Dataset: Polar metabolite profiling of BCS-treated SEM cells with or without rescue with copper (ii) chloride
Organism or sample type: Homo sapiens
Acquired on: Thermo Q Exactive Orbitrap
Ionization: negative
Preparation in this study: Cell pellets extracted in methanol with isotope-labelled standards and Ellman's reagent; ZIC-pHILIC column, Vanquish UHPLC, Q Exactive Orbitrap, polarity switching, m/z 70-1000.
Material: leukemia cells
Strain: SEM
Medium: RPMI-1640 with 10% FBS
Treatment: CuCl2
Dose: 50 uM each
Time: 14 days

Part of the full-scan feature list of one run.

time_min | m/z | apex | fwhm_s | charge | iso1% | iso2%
10.17 | 435.058 | 2.2e5 | 12 | - | - | -
10.17 | 197.009 | 2.1e5 | 25 | - | - | -
10.17 | 211.035 | 2.0e5 | 19 | - | - | -
10.17 | 279.036 | 1.4e5 | 18 | - | - | -
10.17 | 313.004 | 1.3e5 | 33 | - | - | -
10.17 | 149.010 | 1.2e5 | 16 | - | - | -
10.17 | 303.053 | 1.1e5 | 9 | - | - | -
10.19 | 379.033 | 5.3e5 | 13 | - | - | -
10.19 | 403.033 | 2.9e5 | 11 | 1 | 23 | -
10.19 | 378.036 | 1.5e5 | 10 | - | - | -
10.20 | 397.043 | 7.3e5 | 12 | 1 | 16 | -
10.20 | 71.014 | 4.0e5 | 10 | - | - | -
10.20 | 152.981 | 3.7e5 | 27 | - | - | -
10.20 | 195.030 | 3.3e5 | 15 | - | - | -
10.20 | 396.047 | 1.9e5 | 10 | - | - | -
10.20 | 424.042 | 1.7e5 | 10 | - | - | -
10.20 | 185.046 | 1.7e5 | 19 | - | - | -
10.20 | 177.041 | 1.6e5 | 32 | - | - | -
10.20 | 258.039 | 1.5e5 | 9 | - | - | -
10.20 | 380.053 | 1.3e5 | 21 | - | - | -
10.20 | 395.028 | 1.2e5 | 18 | - | - | -
10.20 | 346.056 | 1.1e5 | 12 | - | - | -
10.22 | 217.035 | 2.0e6 | 24 | 1 | 9 | -
10.22 | 113.024 | 6.9e5 | 13 | - | - | -
10.22 | 361.018 | 3.1e5 | 8 | 1 | 15 | -
10.22 | 385.022 | 2.6e5 | 9 | - | - | -
10.22 | 820.088 | 2.4e5 | 10 | 1 | 33 | -
10.22 | 417.049 | 1.8e5 | 12 | 1 | 8 | -
10.22 | 124.023 | 1.6e5 | 77 | - | - | -
10.22 | 239.020 | 1.4e5 | 11 | - | - | -
10.25 | 302.534 | 1.3e6 | 12 | 2 | 23 | -
10.25 | 628.059 | 3.7e5 | 10 | - | - | -
10.25 | 179.020 | 3.0e5 | 13 | - | - | -
10.25 | 139.004 | 1.9e5 | 18 | - | - | -
10.25 | 168.991 | 1.7e5 | 10 | - | - | -
10.25 | 181.992 | 1.1e5 | 23 | - | - | -
10.25 | 223.046 | 1.1e5 | 10 | - | - | -
10.27 | 253.050 | 1.4e5 | 10 | - | - | -
10.27 | 199.025 | 1.1e5 | 8 | - | - | -
10.29 | 613.143 | 4.4e5 | 9 | 1 | 22 | 6
10.30 | 157.014 | 5.5e5 | 12 | - | - | -
10.30 | 390.982 | 2.9e5 | 34 | - | - | -
10.30 | 159.066 | 1.3e5 | 63 | - | - | -
10.30 | 135.045 | 1.1e5 | 29 | - | - | -
10.32 | 372.971 | 2.0e5 | 41 | 1 | 12 | -
10.32 | 173.046 | 1.5e5 | 21 | - | - | -
10.32 | 249.025 | 1.5e5 | 32 | - | - | -
10.34 | 341.073 | 3.7e5 | 35 | 1 | 16 | -
10.34 | 456.009 | 1.1e5 | 11 | - | - | -
10.35 | 231.051 | 9.8e5 | 11 | 1 | 11 | -
10.35 | 173.009 | 6.0e5 | 21 | - | - | -
10.35 | 175.025 | 3.6e5 | 14 | - | - | -
10.35 | 335.062 | 2.2e5 | 29 | - | - | -
10.35 | 207.051 | 1.9e5 | 12 | - | - | -
10.35 | 189.041 | 1.8e5 | 20 | - | - | -
10.35 | 127.040 | 1.0e5 | 104 | - | - | -
10.35 | 216.969 | 1.0e5 | 11 | - | - | -
10.37 | 321.026 | 3.6e5 | 14 | 1 | 18 | -
10.37 | 481.039 | 3.0e5 | 12 | 2 | 37 | -
10.37 | 381.543 | 1.6e5 | 9 | 1 | 27 | -
10.37 | 279.015 | 1.4e5 | 16 | - | - | -
10.37 | 459.980 | 1.1e5 | 11 | - | - | -
10.39 | 641.947 | 3.0e5 | 12 | 1 | 27 | 18
10.39 | 295.046 | 1.1e5 | 11 | - | - | -
10.40 | 154.981 | 1.5e6 | 14 | 1 | 9 | 4
10.40 | 200.974 | 9.2e5 | 14 | - | - | -
10.40 | 453.994 | 3.8e5 | 9 | 1 | 21 | -
10.40 | 247.031 | 3.1e5 | 14 | - | - | -
10.40 | 267.953 | 2.9e5 | 12 | - | - | -
10.40 | 367.089 | 2.7e5 | 20 | - | - | -
10.40 | 514.932 | 2.6e5 | 9 | 1 | 19 | 10
10.40 | 201.982 | 1.8e5 | 20 | - | - | -
10.40 | 273.073 | 1.8e5 | 9 | - | - | -
10.40 | 232.964 | 1.7e5 | 9 | - | - | -
10.40 | 311.062 | 1.4e5 | 12 | - | - | -
10.40 | 79.957 | 1.3e5 | 14 | - | - | -
10.40 | 122.482 | 1.3e5 | 12 | - | - | -
10.40 | 232.046 | 1.2e5 | 10 | - | - | -
10.40 | 551.003 | 1.1e5 | 8 | - | - | -
10.42 | 492.950 | 1.8e5 | 9 | 1 | 17 | -
10.42 | 207.015 | 1.4e6 | 12 | 1 | 7 | -
10.42 | 265.057 | 3.1e5 | 17 | 1 | 5 | -
10.42 | 407.028 | 3.0e5 | 25 | - | - | -
10.42 | 755.081 | 2.5e5 | 12 | 1 | 25 | -
10.42 | 255.015 | 2.4e5 | 18 | - | - | -
10.42 | 76.012 | 1.9e5 | 172 | - | - | -
10.42 | 166.996 | 1.7e5 | 11 | - | - | -
10.42 | 245.958 | 1.6e5 | 12 | - | - | -
10.42 | 183.030 | 1.4e5 | 26 | - | - | -
10.42 | 297.025 | 1.2e5 | 18 | - | - | -
10.42 | 266.998 | 1.2e5 | 9 | - | - | -
10.42 | 401.073 | 1.0e5 | 14 | - | - | -
10.45 | 377.035 | 1.3e5 | 11 | - | - | -
10.45 | 211.025 | 1.1e5 | 20 | - | - | -
10.45 | 106.996 | 1.1e5 | 21 | - | - | -
10.47 | 228.997 | 2.4e5 | 12 | - | - | -
10.47 | 142.999 | 2.0e5 | 15 | - | - | -
10.47 | 453.090 | 1.4e5 | 36 | - | - | -
10.47 | 124.988 | 1.2e5 | 15 | - | - | -
10.47 | 347.041 | 1.1e5 | 11 | - | - | -
10.47 | 162.041 | 1.0e5 | 18 | - | - | -
10.50 | 171.030 | 4.3e5 | 12 | - | - | -
10.50 | 305.052 | 3.6e5 | 20 | - | - | -
10.50 | 231.028 | 1.1e5 | 11 | - | - | -
10.50 | 173.958 | 1.0e5 | 18 | - | - | -
10.52 | 232.925 | 1.5e5 | 13 | - | - | -
10.52 | 154.947 | 3.0e5 | 26 | - | - | -
10.52 | 258.921 | 2.3e5 | 14 | - | - | -
10.55 | 172.958 | 9.1e5 | 23 | - | - | -
10.55 | 227.020 | 3.7e5 | 9 | - | - | -
10.55 | 118.051 | 1.2e5 | 15 | - | - | -
10.57 | 409.099 | 3.7e5 | 12 | 1 | 21 | -
10.57 | 299.880 | 1.2e5 | 21 | - | - | -
10.57 | 220.046 | 2.3e5 | 12 | - | - | -
10.57 | 288.950 | 1.2e5 | 11 | - | - | -
10.57 | 229.012 | 1.1e5 | 14 | - | - | -
10.59 | 391.089 | 4.2e5 | 16 | 1 | 23 | -
10.60 | 194.007 | 2.5e5 | 12 | - | - | -
10.60 | 361.007 | 1.9e5 | 15 | - | - | -
10.60 | 155.035 | 1.3e5 | 51 | - | - | -
10.62 | 359.062 | 1.5e5 | 25 | - | - | -
10.62 | 458.903 | 1.0e6 | 12 | 1 | 19 | 58
10.62 | 295.885 | 8.1e5 | 18 | - | - | -
10.62 | 144.030 | 7.7e5 | 14 | - | - | -
10.62 | 182.010 | 7.5e5 | 15 | 1 | 12 | -
10.62 | 297.883 | 7.0e5 | 13 | - | - | -
10.62 | 115.004 | 6.8e5 | 5 | - | - | -
10.62 | 235.046 | 6.6e5 | 12 | - | - | -
10.62 | 205.035 | 5.7e5 | 15 | - | - | -
10.62 | 242.031 | 4.6e5 | 12 | - | - | -
10.62 | 182.046 | 4.1e5 | 11 | - | - | -
10.62 | 205.047 | 3.4e5 | 15 | - | - | -
10.62 | 307.067 | 3.3e5 | 10 | - | - | -
10.62 | 319.067 | 2.6e5 | 11 | - | - | -
10.62 | 251.041 | 2.6e5 | 41 | - | - | -
10.62 | 258.062 | 2.5e5 | 10 | - | - | -
10.62 | 194.997 | 2.4e5 | 8 | - | - | -
10.62 | 349.078 | 2.1e5 | 26 | 1 | 21 | -
10.62 | 302.052 | 2.0e5 | 10 | - | - | -
10.62 | 123.902 | 1.7e5 | 14 | - | - | -
10.62 | 203.020 | 1.6e5 | 12 | - | - | -
10.62 | 179.048 | 1.5e5 | 12 | - | - | -
10.62 | 84.009 | 1.5e5 | 23 | - | - | -
10.62 | 262.057 | 1.4e5 | 11 | - | - | -
10.62 | 369.047 | 1.3e5 | 17 | - | - | -
10.62 | 221.012 | 1.3e5 | 14 | - | - | -
10.62 | 198.041 | 1.3e5 | 21 | - | - | -
10.62 | 413.052 | 1.1e5 | 7 | - | - | -
10.64 | 333.060 | 1.6e6 | 10 | 1 | 12 | -
10.65 | 221.030 | 9.1e5 | 9 | - | - | -
10.65 | 187.025 | 8.0e5 | 11 | - | - | -
10.65 | 126.020 | 5.8e5 | 12 | - | - | -
10.65 | 143.046 | 3.5e5 | 12 | - | - | -
10.65 | 170.010 | 3.2e5 | 14 | - | - | -
10.65 | 280.977 | 3.2e5 | 9 | - | - | -
10.65 | 396.970 | 2.2e5 | 8 | - | - | -
10.65 | 110.025 | 2.1e5 | 17 | - | - | -
10.65 | 141.019 | 2.0e5 | 27 | - | - | -
10.65 | 367.106 | 1.9e5 | 9 | 1 | 23 | -
10.65 | 397.079 | 1.5e5 | 10 | - | - | -
10.65 | 100.040 | 1.5e5 | 11 | - | - | -
10.65 | 219.036 | 1.4e5 | 12 | - | - | -
10.65 | 215.033 | 1.4e5 | 11 | - | - | -
10.65 | 226.036 | 1.3e5 | 11 | - | - | -
10.65 | 376.021 | 1.3e5 | 9 | - | - | -
10.65 | 238.036 | 1.1e5 | 12 | - | - | -
10.67 | 364.057 | 6.4e5 | 8 | - | - | -
10.67 | 337.041 | 4.3e5 | 11 | 1 | 16 | -
10.67 | 395.027 | 3.4e5 | 9 | - | - | -
10.67 | 358.956 | 2.5e5 | 15 | 1 | 11 | -
10.67 | 293.069 | 1.6e5 | 5 | - | - | -
10.67 | 177.004 | 1.5e6 | 11 | - | - | -
10.67 | 161.046 | 1.4e6 | 14 | 1 | 8 | -
10.67 | 351.038 | 8.5e5 | 11 | 1 | 13 | -
10.67 | 175.025 | 7.8e5 | 11 | - | - | -
10.67 | 362.005 | 6.7e5 | 8 | - | - | -
10.67 | 407.084 | 6.5e5 | 20 | 1 | 14 | -
10.67 | 377.017 | 5.6e5 | 9 | 1 | 15 | -
10.67 | 349.022 | 5.4e5 | 11 | 1 | 10 | -
10.67 | 359.120 | 4.9e5 | 9 | 1 | 10 | -
10.67 | 201.038 | 4.6e5 | 15 | - | - | -
10.67 | 198.986 | 4.3e5 | 12 | - | - | -
10.67 | 261.025 | 4.3e5 | 9 | - | - | -
10.67 | 125.024 | 3.4e5 | 17 | - | - | -
10.67 | 239.077 | 1.9e5 | 10 | - | - | -
10.67 | 393.012 | 1.8e5 | 8 | - | - | -
10.67 | 204.999 | 1.6e5 | 11 | - | - | -
10.67 | 350.042 | 1.6e5 | 9 | - | - | -
10.67 | 159.030 | 1.5e5 | 14 | - | - | -
10.67 | 351.073 | 1.3e5 | 9 | - | - | -
10.67 | 282.034 | 1.3e5 | 12 | - | - | -
10.67 | 395.064 | 1.3e5 | 9 | - | - | -
10.67 | 348.025 | 1.2e5 | 11 | - | - | -
10.67 | 243.015 | 1.1e5 | 15 | - | - | -
10.67 | 205.052 | 1.1e5 | 8 | - | - | -
10.67 | 135.045 | 1.1e5 | 27 | - | - | -
10.67 | 394.032 | 1.1e5 | 8 | - | - | -
10.69 | 259.022 | 4.5e5 | 11 | 1 | 3 | -
10.70 | 283.030 | 4.8e5 | 12 | - | - | -
10.70 | 206.031 | 4.1e5 | 14 | - | - | -
10.70 | 263.041 | 3.9e5 | 34 | 1 | 13 | -
10.70 | 376.998 | 2.2e5 | 9 | - | - | -
10.70 | 74.991 | 1.7e5 | 493 | - | - | -
10.70 | 143.035 | 1.5e5 | 39 | - | - | -
10.70 | 398.980 | 1.3e5 | 9 | - | - | -
10.70 | 355.016 | 1.2e5 | 6 | - | - | -
10.70 | 288.917 | 1.2e5 | 17 | - | - | -
10.70 | 372.019 | 1.0e5 | 9 | - | - | -
10.72 | 321.064 | 2.0e6 | 8 | 1 | 9 | -
10.72 | 333.028 | 3.3e5 | 11 | 1 | 6 | -
10.72 | 318.015 | 7.5e5 | 8 | - | - | -
10.72 | 274.025 | 6.9e5 | 8 | - | - | -
10.72 | 170.994 | 5.6e5 | 23 | - | - | -
10.72 | 320.068 | 5.3e5 | 7 | - | - | -
10.72 | 305.032 | 5.0e5 | 10 | 1 | 11 | -
10.72 | 307.048 | 3.9e5 | 11 | - | - | -
10.72 | 133.055 | 3.4e5 | 12 | - | - | -
10.72 | 235.992 | 2.3e5 | 15 | - | - | -
10.72 | 247.026 | 2.2e5 | 6 | - | - | -
10.72 | 189.004 | 1.4e5 | 14 | - | - | -
10.72 | 306.052 | 1.3e5 | 9 | - | - | -
10.72 | 277.037 | 1.3e5 | 11 | - | - | -
10.72 | 159.011 | 1.2e5 | 8 | - | - | -
10.75 | 71.014 | 4.7e5 | 14 | - | - | -
10.75 | 299.015 | 1.3e5 | 9 | - | - | -
10.75 | 169.016 | 1.2e5 | 12 | - | - | -
10.77 | 236.988 | 8.9e5 | 15 | 1 | 4 | -
10.77 | 133.009 | 5.5e5 | 9 | - | - | -
10.77 | 133.019 | 5.1e5 | 11 | - | - | -
10.77 | 308.992 | 3.6e5 | 8 | - | - | -
10.77 | 132.973 | 3.4e5 | 12 | - | - | -
10.77 | 313.969 | 1.8e5 | 12 | - | - | -
10.77 | 392.943 | 1.4e5 | 8 | - | - | -
10.77 | 221.046 | 1.4e5 | 12 | - | - | -
10.77 | 395.083 | 1.4e5 | 33 | - | - | -
10.77 | 289.018 | 1.3e5 | 6 | - | - | -
10.77 | 386.970 | 1.2e5 | 8 | - | - | -
10.77 | 127.076 | 1.2e5 | 53 | - | - | -
10.77 | 183.103 | 1.1e5 | 24 | - | - | -
10.77 | 382.550 | 1.0e5 | 11 | - | - | -
10.80 | 314.965 | 5.9e5 | 12 | 1 | 12 | 9
10.80 | 345.058 | 1.5e5 | 10 | - | - | -
10.80 | 154.996 | 1.2e5 | 12 | - | - | -
10.80 | 198.004 | 1.2e5 | 18 | - | - | -
10.80 | 273.073 | 1.2e5 | 9 | - | - | -
10.80 | 185.118 | 1.1e5 | 8 | - | - | -
10.82 | 233.030 | 3.2e5 | 45 | - | - | -
10.82 | 228.051 | 2.9e5 | 28 | - | - | -
10.82 | 163.062 | 1.5e5 | 26 | - | - | -
10.82 | 389.073 | 1.4e5 | 38 | - | - | -
10.82 | 246.034 | 1.1e5 | 11 | - | - | -
10.82 | 154.015 | 1.0e5 | 38 | - | - | -
10.85 | 259.046 | 1.1e6 | 11 | 1 | 12 | -
10.85 | 185.009 | 4.4e5 | 18 | - | - | -
10.85 | 437.979 | 2.7e5 | 12 | - | - | -
10.87 | 245.030 | 8.5e5 | 26 | - | - | -
10.87 | 167.035 | 2.0e5 | 36 | - | - | -
10.87 | 78.959 | 1.6e5 | 24 | - | - | -
10.87 | 425.095 | 1.1e5 | 26 | - | - | -
10.90 | 168.991 | 1.1e6 | 11 | - | - | -
10.90 | 193.992 | 4.6e5 | 12 | - | - | -
10.90 | 127.004 | 3.9e5 | 56 | - | - | -
10.90 | 211.025 | 2.9e5 | 11 | - | - | -
10.90 | 409.099 | 2.9e5 | 9 | 1 | 31 | -
10.90 | 201.041 | 1.9e5 | 9 | - | - | -
10.90 | 123.045 | 1.5e5 | 14 | - | - | -
10.90 | 139.040 | 1.3e5 | 18 | - | - | -
10.90 | 365.073 | 1.1e5 | 12 | - | - | -
10.90 | 372.971 | 1.1e5 | 9 | - | - | -
10.92 | 436.976 | 1.1e6 | 13 | - | - | -
10.92 | 305.052 | 4.1e5 | 11 | - | - | -
10.93 | 217.035 | 1.8e6 | 14 | 1 | 9 | -
10.93 | 88.988 | 5.4e5 | 33 | - | - | -
10.93 | 203.020 | 2.0e5 | 8 | - | - | -
10.93 | 197.009 | 1.5e5 | 24 | - | - | -
10.93 | 564.965 | 1.4e5 | 8 | 1 | 12 | -
10.93 | 274.057 | 1.1e5 | 29 | - | - | -
10.95 | 91.022 | 2.1e6 | 8 | - | - | -
10.95 | 161.009 | 1.2e6 | 11 | - | - | -
10.95 | 149.009 | 9.8e5 | 12 | - | - | -
10.95 | 119.035 | 3.7e5 | 14 | - | - | -
10.95 | 425.038 | 2.3e5 | 5 | - | - | -
10.95 | 259.057 | 1.7e5 | 12 | - | - | -
10.95 | 480.982 | 1.6e5 | 15 | - | - | -
10.95 | 406.032 | 1.6e5 | 9 | - | - | -
10.95 | 461.037 | 1.4e5 | 6 | - | - | -
10.95 | 201.004 | 1.4e5 | 9 | - | - | -
10.95 | 393.067 | 1.3e5 | 14 | - | - | -
10.95 | 142.999 | 1.3e5 | 14 | - | - | -
10.95 | 407.008 | 1.2e5 | 9 | - | - | -
10.95 | 237.025 | 1.0e5 | 11 | - | - | -
10.97 | 349.022 | 6.3e5 | 9 | 1 | 11 | -
10.97 | 401.017 | 5.3e5 | 8 | 1 | 14 | -
10.97 | 348.026 | 1.8e5 | 9 | - | - | -
10.98 | 228.997 | 6.5e5 | 12 | 1 | 9 | -
10.98 | 407.028 | 5.9e5 | 18 | 1 | 13 | -
10.98 | 377.016 | 5.7e5 | 8 | 1 | 13 | -
10.98 | 463.053 | 1.9e5 | 8 | 1 | 15 | -
10.98 | 395.019 | 1.5e5 | 21 | - | - | -
10.98 | 400.021 | 1.4e5 | 8 | - | - | -
10.98 | 376.021 | 1.4e5 | 9 | - | - | -
10.98 | 497.056 | 1.3e5 | 8 | - | - | -
10.98 | 192.023 | 1.2e5 | 14 | - | - | -
10.98 | 133.087 | 1.2e5 | 27 | - | - | -
10.98 | 326.974 | 1.1e5 | 10 | - | - | -
11.00 | 474.973 | 1.0e5 | 11 | - | - | -
11.00 | 135.024 | 6.9e5 | 12 | - | - | -
11.00 | 459.001 | 6.7e5 | 8 | 1 | 11 | -
11.00 | 157.012 | 4.8e5 | 14 | - | - | -
11.00 | 289.033 | 4.0e5 | 12 | - | - | -
11.00 | 135.071 | 3.6e5 | 16 | - | - | -
11.00 | 193.035 | 3.0e5 | 17 | - | - | -
11.00 | 452.993 | 1.9e5 | 9 | 1 | 17 | -
11.00 | 72.993 | 1.9e5 | 15 | - | - | -
11.00 | 95.014 | 1.2e5 | 12 | - | - | -
11.02 | 437.019 | 1.6e6 | 9 | 1 | 16 | 7
11.02 | 392.016 | 8.0e5 | 15 | - | - | -
11.02 | 310.989 | 5.0e5 | 23 | 1 | 9 | -
11.02 | 365.017 | 2.8e5 | 9 | 1 | 13 | -
11.03 | 415.037 | 1.2e6 | 10 | 1 | 9 | 6
11.03 | 379.033 | 8.3e5 | 14 | - | - | -
11.03 | 351.038 | 8.0e5 | 18 | - | - | -
11.03 | 117.019 | 6.4e5 | 29 | - | - | -
11.03 | 602.988 | 3.3e5 | 23 | 1 | 25 | 14
11.03 | 279.053 | 3.0e5 | 13 | - | - | -
11.03 | 311.062 | 2.9e5 | 20 | 1 | 20 | -
11.03 | 350.042 | 2.4e5 | 13 | - | - | -
11.03 | 378.037 | 2.3e5 | 12 | - | - | -
11.03 | 362.993 | 2.1e5 | 240 | - | - | -
11.03 | 272.041 | 2.0e5 | 21 | - | - | -
11.03 | 795.057 | 1.6e5 | 7 | - | - | -
11.03 | 481.046 | 1.5e5 | 9 | - | - | -
11.03 | 445.005 | 1.4e5 | 8 | - | - | -
11.03 | 309.993 | 1.3e5 | 18 | - | - | -
11.03 | 213.186 | 1.2e5 | 63 | - | - | -
11.03 | 228.984 | 1.2e5 | 9 | - | - | -
11.03 | 382.052 | 1.1e5 | 23 | - | - | -
11.05 | 307.048 | 3.5e5 | 10 | - | - | -
11.05 | 188.982 | 1.6e5 | 53 | - | - | -
11.05 | 185.118 | 1.5e5 | 48 | - | - | -
11.05 | 155.071 | 1.1e5 | 23 | - | - | -
11.07 | 422.964 | 2.8e5 | 12 | - | - | -
11.08 | 199.025 | 3.9e5 | 15 | - | - | -
11.08 | 170.958 | 1.3e5 | 16 | - | - | -
11.10 | 456.993 | 5.7e5 | 12 | 1 | 17 | -
11.10 | 273.025 | 8.5e5 | 21 | - | - | -
11.10 | 735.983 | 6.1e5 | 12 | 1 | 35 | 21
11.10 | 282.020 | 5.3e5 | 9 | 2 | 29 | -
11.10 | 135.025 | 5.1e5 | 9 | - | - | -
11.10 | 152.989 | 4.3e5 | 10 | - | - | -
11.10 | 223.046 | 3.1e5 | 12 | - | - | -
11.10 | 239.004 | 2.3e5 | 36 | - | - | -
11.10 | 306.940 | 1.9e5 | 15 | - | - | -
11.10 | 285.025 | 1.6e5 | 21 | - | - | -
11.10 | 280.983 | 1.5e5 | 41 | - | - | -
11.10 | 439.052 | 1.4e5 | 12 | - | - | -
11.13 | 381.049 | 6.5e5 | 24 | - | - | -
11.13 | 546.502 | 2.0e5 | 7 | 1 | 26 | -
11.13 | 156.030 | 1.5e5 | 18 | - | - | -
11.13 | 295.067 | 1.5e5 | 24 | - | - | -
11.13 | 139.023 | 1.5e5 | 104 | - | - | -
11.13 | 587.031 | 1.4e5 | 12 | - | - | -
11.13 | 135.971 | 1.4e5 | 111 | - | - | -
11.13 | 97.029 | 1.4e5 | 9 | - | - | -
11.13 | 352.041 | 1.2e5 | 15 | - | - | -
11.13 | 547.967 | 1.1e5 | 15 | - | - | -
11.13 | 146.025 | 1.1e5 | 147 | - | - | -
11.13 | 122.033 | 1.1e5 | 7 | - | - | -
11.15 | 426.022 | 1.9e6 | 13 | - | - | -
11.15 | 289.115 | 3.6e5 | 9 | - | - | -
11.15 | 195.030 | 2.5e5 | 13 | - | - | -
11.15 | 380.053 | 1.7e5 | 23 | - | - | -
11.15 | 158.925 | 1.7e5 | 15 | - | - | -
11.15 | 757.968 | 1.6e5 | 20 | - | - | -
11.15 | 543.937 | 1.4e5 | 14 | - | - | -
11.15 | 625.939 | 1.4e5 | 20 | - | - | -
11.18 | 264.474 | 6.3e5 | 13 | 2 | 16 | -
11.18 | 545.968 | 6.1e5 | 12 | - | - | -
11.18 | 134.047 | 5.8e5 | 18 | - | - | -
11.18 | 392.904 | 3.1e5 | 13 | - | - | -
11.18 | 587.980 | 2.5e5 | 12 | 1 | 35 | 16
11.18 | 200.986 | 1.9e5 | 39 | - | - | -
11.18 | 93.019 | 1.1e5 | 12 | - | - | -
11.20 | 549.939 | 2.9e5 | 21 | 1 | 36 | 18
11.20 | 516.973 | 5.6e5 | 10 | 2 | 48 | -
11.20 | 395.026 | 4.8e5 | 12 | 1 | 18 | -
11.20 | 251.041 | 3.2e5 | 23 | - | - | -
11.20 | 78.959 | 3.0e5 | 15 | - | - | -
11.20 | 427.026 | 2.1e5 | 15 | 1 | 20 | -
11.20 | 163.040 | 2.0e5 | 12 | - | - | -
11.20 | 528.459 | 2.0e5 | 9 | 1 | 24 | -
11.20 | 278.952 | 1.8e5 | 14 | - | - | -
11.20 | 255.015 | 1.3e5 | 18 | - | - | -
11.20 | 90.971 | 1.3e5 | 29 | - | - | -
11.20 | 367.486 | 1.3e5 | 12 | - | - | -
11.20 | 561.910 | 1.2e5 | 15 | 1 | 33 | 46
11.20 | 387.970 | 1.1e5 | 33 | - | - | -
11.20 | 201.982 | 1.0e5 | 42 | - | - | -
11.22 | 402.995 | 4.4e5 | 13 | 1 | 14 | -
11.22 | 546.970 | 1.3e5 | 13 | - | - | -
